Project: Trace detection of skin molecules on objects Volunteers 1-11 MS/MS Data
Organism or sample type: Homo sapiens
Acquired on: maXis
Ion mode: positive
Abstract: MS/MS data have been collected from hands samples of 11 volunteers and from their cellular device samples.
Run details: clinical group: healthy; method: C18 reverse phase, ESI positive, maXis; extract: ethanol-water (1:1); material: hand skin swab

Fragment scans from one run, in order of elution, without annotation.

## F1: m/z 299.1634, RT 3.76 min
87.1037 : 16
154.0783 : 16
165.0724 : 15
183.0793 : 28
183.1089 : 15
195.0782 : 24
199.0733 : 41
203.0869 : 20
207.0796 : 16
211.0730 : 94
212.0786 : 30
213.0817 : 29
217.0865 : 15
220.0533 : 20
225.0913 : 21
226.0892 : 25
240.1104 : 18
253.1211 : 15
255.2139 : 15
257.2586 : 15
263.1512 : 15
276.0859 : 20
278.0988 : 19
281.1537 : 100
282.1541 : 27
282.1794 : 15
292.0709 : 18
297.2480 : 15

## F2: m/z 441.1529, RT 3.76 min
99.0815 : 58
158.1212 : 69
158.9977 : 56
161.0558 : 67
166.0973 : 75
178.1107 : 68
179.0543 : 58
188.1108 : 58
194.0462 : 68
209.1257 : 56
210.1153 : 69
214.1718 : 63
220.0238 : 67
222.0671 : 61
242.0993 : 74
251.1347 : 62
281.1119 : 57
305.1461 : 58
316.1116 : 63
340.1339 : 58
345.3034 : 63
355.0842 : 63
363.2370 : 64
372.1879 : 57
430.2044 : 67
431.4635 : 65
439.2656 : 99
441.1522 : 100

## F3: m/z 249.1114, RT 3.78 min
99.0754 : 22
100.8951 : 6
136.0543 : 20
136.0734 : 26
158.9649 : 23
160.0324 : 29
160.0928 : 22
199.0902 : 34
203.0996 : 17
208.9443 : 21
216.0004 : 3
222.7609 : 27
247.0756 : 38
249.1094 : 100

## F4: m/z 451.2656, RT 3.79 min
80.0521 : 16
89.0635 : 18
135.1204 : 16
137.0567 : 19
144.0794 : 19
155.0965 : 29
167.0340 : 18
171.1148 : 16
177.1192 : 16
182.1518 : 19
187.1053 : 15
188.0969 : 15
190.1263 : 16
191.0626 : 16
243.1647 : 18
249.1454 : 19
256.1899 : 15
261.1479 : 16
316.6666 : 16
337.6621 : 16
357.0691 : 17
367.1627 : 15
377.1806 : 16
415.1854 : 17
438.2065 : 20
442.4551 : 17
449.2501 : 38
451.2607 : 100

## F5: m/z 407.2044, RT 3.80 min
121.0966 : 40
147.1128 : 41
152.0800 : 42
153.0947 : 44
171.0966 : 50
180.2189 : 41
214.1250 : 41
233.1106 : 44
235.0611 : 45
246.1480 : 42
251.1264 : 86
257.0757 : 46
269.1698 : 44
285.0199 : 39
330.6671 : 55
335.1851 : 52
339.2208 : 50
340.1775 : 42
345.1625 : 45
349.1893 : 49
357.1255 : 43
357.1931 : 54
389.1935 : 53
405.1158 : 44
405.1598 : 44
405.2023 : 44
405.2454 : 76
407.2050 : 100

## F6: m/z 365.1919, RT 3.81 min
101.0650 : 46
103.9140 : 41
111.0456 : 50
129.0565 : 49
157.1047 : 35
162.1022 : 33
170.1302 : 37
173.0376 : 39
175.1317 : 97
233.1764 : 43
252.1566 : 39
253.1050 : 35
257.1490 : 44
277.1375 : 34
288.1782 : 44
291.1230 : 32
293.1763 : 38
303.1872 : 41
307.1479 : 46
312.2053 : 50
337.1798 : 40
348.1397 : 39
348.2296 : 32
363.1671 : 37
363.2161 : 34
363.2304 : 34
363.2452 : 48
365.1885 : 100

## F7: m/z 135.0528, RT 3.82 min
107.0864 : 43
112.1272 : 20
115.9779 : 21
135.0532 : 100

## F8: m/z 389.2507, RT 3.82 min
82.0287 : 10
95.0927 : 9
112.9162 : 7
114.0731 : 6
114.0943 : 9
143.0547 : 6
181.0502 : 9
203.1688 : 6
204.0400 : 6
219.1364 : 8
227.1256 : 7
227.1788 : 7
233.9585 : 6
235.1085 : 7
243.1522 : 6
245.1442 : 8
253.0828 : 6
276.2045 : 7
277.1507 : 6
307.1304 : 7
342.2863 : 8
344.2282 : 6
349.1423 : 7
351.1334 : 10
354.2515 : 6
371.2172 : 9
387.2273 : 12
389.2498 : 100

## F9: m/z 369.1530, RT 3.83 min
84.0805 : 54
117.0922 : 100
121.0988 : 47
122.0352 : 53
123.0810 : 46
123.1185 : 48
147.1273 : 51
149.0587 : 46
153.0897 : 48
157.1221 : 55
162.0845 : 54
166.0970 : 57
175.1264 : 58
181.0455 : 59
256.8397 : 57
257.1107 : 54
267.1570 : 66
271.7045 : 51
290.1667 : 51
309.2148 : 55
314.1904 : 47
317.8923 : 53
325.1864 : 58
348.1068 : 58
349.1758 : 47
357.1152 : 60
367.2053 : 79
367.4370 : 62

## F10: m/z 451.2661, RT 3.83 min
79.0339 : 22
102.0671 : 22
125.0971 : 23
135.0533 : 22
146.0917 : 29
156.0818 : 21
177.1271 : 21
209.0708 : 23
209.1570 : 21
227.1278 : 22
249.0993 : 23
251.1241 : 24
256.0880 : 31
257.0309 : 21
289.1107 : 29
291.1195 : 22
299.0353 : 21
337.1663 : 23
374.1198 : 27
394.2411 : 25
395.2369 : 21
409.1227 : 21
431.2605 : 22
433.2430 : 31
445.0652 : 21
449.1790 : 27
449.2585 : 64
451.2613 : 100

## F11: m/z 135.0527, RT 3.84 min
115.9651 : 10
124.0406 : 14
135.0520 : 100

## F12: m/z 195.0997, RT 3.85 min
135.0544 : 52
136.0723 : 8
137.0904 : 35
144.0723 : 38
153.0578 : 32
163.0355 : 32
163.1371 : 25
165.0530 : 28
170.9692 : 31
172.0110 : 25
179.0674 : 25
183.0307 : 22
195.0986 : 100

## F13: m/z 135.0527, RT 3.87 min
75.0265 : 14
87.0870 : 13
108.9511 : 11
116.9762 : 11
117.9700 : 9
135.0532 : 100

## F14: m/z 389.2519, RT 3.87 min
129.0576 : 12
165.0302 : 17
188.0835 : 15
191.0217 : 13
191.0739 : 17
220.0887 : 13
234.9121 : 17
235.0950 : 15
235.1590 : 13
242.1952 : 16
243.2053 : 13
247.0766 : 13
251.1231 : 24
261.0894 : 13
265.0161 : 15
267.0794 : 17
276.1091 : 15
286.0285 : 12
301.0270 : 17
305.0918 : 13
319.1032 : 15
331.1415 : 13
337.1292 : 13
350.0949 : 15
355.2755 : 13
380.2388 : 15
387.2291 : 23
389.2531 : 100

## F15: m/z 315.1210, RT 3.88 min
81.0697 : 23
127.1052 : 20
140.1416 : 18
141.0850 : 22
143.9388 : 21
149.0128 : 25
155.0649 : 23
183.0874 : 23
205.1327 : 22
209.1142 : 23
229.0355 : 17
229.0867 : 21
235.0767 : 15
237.1089 : 23
243.1123 : 18
247.0791 : 16
254.1950 : 18
257.0824 : 15
263.0771 : 29
269.0853 : 15
275.1383 : 21
275.2010 : 15
285.9377 : 23
296.1880 : 23
307.1449 : 27
313.1588 : 16
313.2046 : 27
315.1211 : 100

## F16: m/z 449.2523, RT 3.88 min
109.0653 : 66
132.1021 : 59
149.0953 : 57
155.1071 : 70
167.0933 : 82
168.1568 : 59
187.0566 : 61
191.0711 : 84
227.1252 : 58
227.1941 : 58
233.1170 : 65
235.1529 : 77
241.0730 : 61
249.0965 : 72
265.1554 : 72
285.1445 : 67
304.1268 : 67
317.1096 : 67
393.1487 : 53
395.2060 : 56
409.2098 : 54
411.2119 : 58
427.7534 : 58
429.2480 : 66
447.2029 : 78
447.2661 : 58
447.3009 : 58
449.2487 : 100

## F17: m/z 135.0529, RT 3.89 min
78.9562 : 11
109.0756 : 12
113.9564 : 14
120.8736 : 11
132.0449 : 19
135.0527 : 100

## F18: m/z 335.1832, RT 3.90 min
133.1029 : 14
136.0631 : 18
165.0531 : 10
167.0830 : 22
184.0763 : 12
187.1028 : 17
187.1436 : 26
192.1778 : 11
195.1199 : 12
207.0943 : 14
215.0254 : 14
217.0688 : 18
221.0427 : 10
223.0996 : 15
223.1353 : 12
223.2809 : 12
237.0139 : 14
249.1372 : 14
259.1336 : 16
271.1216 : 14
273.2150 : 14
275.1184 : 17
291.1696 : 15
311.1101 : 12
318.1552 : 11
319.1780 : 14
333.1667 : 20
335.1833 : 100

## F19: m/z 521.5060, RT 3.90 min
95.0800 : 25
133.0845 : 20
173.1477 : 20
188.1080 : 21
210.1133 : 23
221.1093 : 21
223.1650 : 22
227.0621 : 28
243.1463 : 22
248.9081 : 20
250.8007 : 23
283.1530 : 22
300.8336 : 23
323.2090 : 23
365.1498 : 27
393.1682 : 21
470.2560 : 23
483.0435 : 21
483.2534 : 22
496.5031 : 22
498.1487 : 22
498.4817 : 43
498.9302 : 24
504.2576 : 24
507.5009 : 31
518.7865 : 28
518.9315 : 25
519.2750 : 100

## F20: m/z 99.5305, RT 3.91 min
79.0180 : 100
81.0052 : 17
82.0114 : 17
88.0218 : 83
97.0283 : 62

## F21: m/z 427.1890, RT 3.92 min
110.0666 : 79
133.0638 : 60
148.0891 : 61
169.0450 : 64
177.0584 : 68
193.0887 : 74
194.0544 : 64
197.0805 : 72
219.1247 : 69
245.1413 : 86
259.0182 : 60
274.9203 : 61
275.1381 : 64
277.0912 : 58
284.6978 : 71
297.0577 : 62
315.1750 : 61
342.1871 : 88
344.7046 : 83
361.1094 : 60
367.2009 : 72
379.2733 : 81
383.1371 : 61
401.1466 : 76
424.2269 : 61
425.1655 : 76
425.2015 : 64
425.2490 : 100

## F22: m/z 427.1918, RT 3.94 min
123.0789 : 23
135.0766 : 28
137.0206 : 24
139.0840 : 25
148.0625 : 36
149.0612 : 25
155.1068 : 32
158.0886 : 25
170.9953 : 24
175.0950 : 25
205.9167 : 23
210.1306 : 27
211.0946 : 24
229.1438 : 24
240.0918 : 23
269.7152 : 25
316.1928 : 25
323.0803 : 26
355.1028 : 29
355.1927 : 26
362.1573 : 25
366.8277 : 28
402.1353 : 28
409.1371 : 39
416.1589 : 31
425.2032 : 38
425.2552 : 33
427.1925 : 100

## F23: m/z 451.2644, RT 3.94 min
87.9652 : 18
104.0418 : 17
161.0633 : 20
167.8989 : 23
171.0811 : 19
192.1116 : 19
205.1155 : 18
225.1153 : 17
226.1819 : 17
227.0741 : 17
238.1051 : 18
260.9682 : 17
261.1325 : 20
277.1410 : 18
299.1801 : 17
303.1251 : 19
335.1417 : 20
375.2289 : 20
385.1799 : 18
413.2387 : 18
414.2056 : 20
416.1751 : 18
434.2515 : 22
440.8128 : 17
449.2112 : 23
449.2525 : 49
449.3367 : 18
451.2600 : 100

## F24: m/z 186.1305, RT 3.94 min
98.9627 : 35
123.1209 : 27
126.9504 : 22
127.0939 : 38
128.0936 : 38
131.9786 : 33
134.9148 : 33
139.8356 : 26
143.9829 : 45
145.1055 : 77
149.1341 : 69
162.0188 : 32
162.2113 : 11
163.1124 : 100
164.1243 : 43
169.0399 : 32
169.1227 : 31
181.1280 : 28
182.9447 : 38
186.1292 : 66

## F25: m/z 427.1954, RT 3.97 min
89.0618 : 17
115.0786 : 18
139.0724 : 14
142.0719 : 19
155.0750 : 15
189.1353 : 19
197.0780 : 15
209.0799 : 17
211.0943 : 16
234.1112 : 17
235.7940 : 18
245.1323 : 15
257.1750 : 18
273.0411 : 26
313.2541 : 19
315.1772 : 15
335.1640 : 15
339.1995 : 15
349.2137 : 15
379.0610 : 15
381.2364 : 16
382.2079 : 20
416.7642 : 16
419.4605 : 18
425.2128 : 18
425.2771 : 22
425.3221 : 15
427.1935 : 100

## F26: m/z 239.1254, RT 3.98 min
83.0825 : 11
99.1232 : 14
107.0867 : 13
109.1028 : 9
111.0790 : 12
123.1145 : 9
125.1331 : 11
135.0791 : 7
171.1335 : 8
179.1051 : 9
179.1424 : 13
188.0756 : 10
193.0863 : 8
197.0167 : 8
199.1385 : 11
206.9372 : 5
207.0832 : 12
208.1033 : 9
215.0899 : 11
223.0851 : 9
223.1297 : 15
223.1683 : 11
225.0142 : 8
229.7437 : 13
230.2353 : 10
233.9470 : 3
234.1326 : 4
239.1255 : 100

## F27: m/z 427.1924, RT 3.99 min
125.0953 : 13
139.1053 : 16
141.0898 : 15
159.0029 : 18
183.0688 : 22
183.1065 : 17
192.0100 : 15
195.1007 : 18
197.0837 : 16
207.1061 : 14
209.1030 : 21
213.0965 : 14
213.1168 : 14
231.1204 : 14
244.8647 : 16
263.1290 : 14
266.1314 : 16
268.1338 : 14
269.0400 : 14
307.1278 : 13
315.0803 : 14
318.1273 : 14
382.1303 : 17
384.1842 : 15
398.0583 : 14
424.3138 : 16
425.2207 : 32
427.1973 : 100

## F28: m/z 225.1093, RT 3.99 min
95.0821 : 74
109.0281 : 72
135.0791 : 72
184.9682 : 100
193.0946 : 93
201.0995 : 87
211.0546 : 49

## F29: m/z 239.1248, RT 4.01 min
99.0597 : 24
105.0384 : 19
113.1025 : 31
125.0596 : 18
163.0763 : 36
167.0625 : 18
173.0196 : 12
181.0881 : 26
184.0927 : 25
198.0340 : 17
204.0632 : 27
216.0359 : 19
221.1133 : 25
239.1247 : 100

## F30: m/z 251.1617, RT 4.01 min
107.0846 : 26
113.9650 : 29
123.0394 : 33
123.0813 : 24
151.1081 : 18
154.0463 : 8
162.8631 : 29
167.0034 : 26
169.0840 : 19
175.0293 : 22
186.9914 : 13
207.1488 : 18
209.9463 : 28
210.9504 : 14
211.0399 : 23
214.9352 : 27
218.0606 : 28
226.9005 : 10
228.0134 : 18
229.0597 : 24
251.1634 : 100
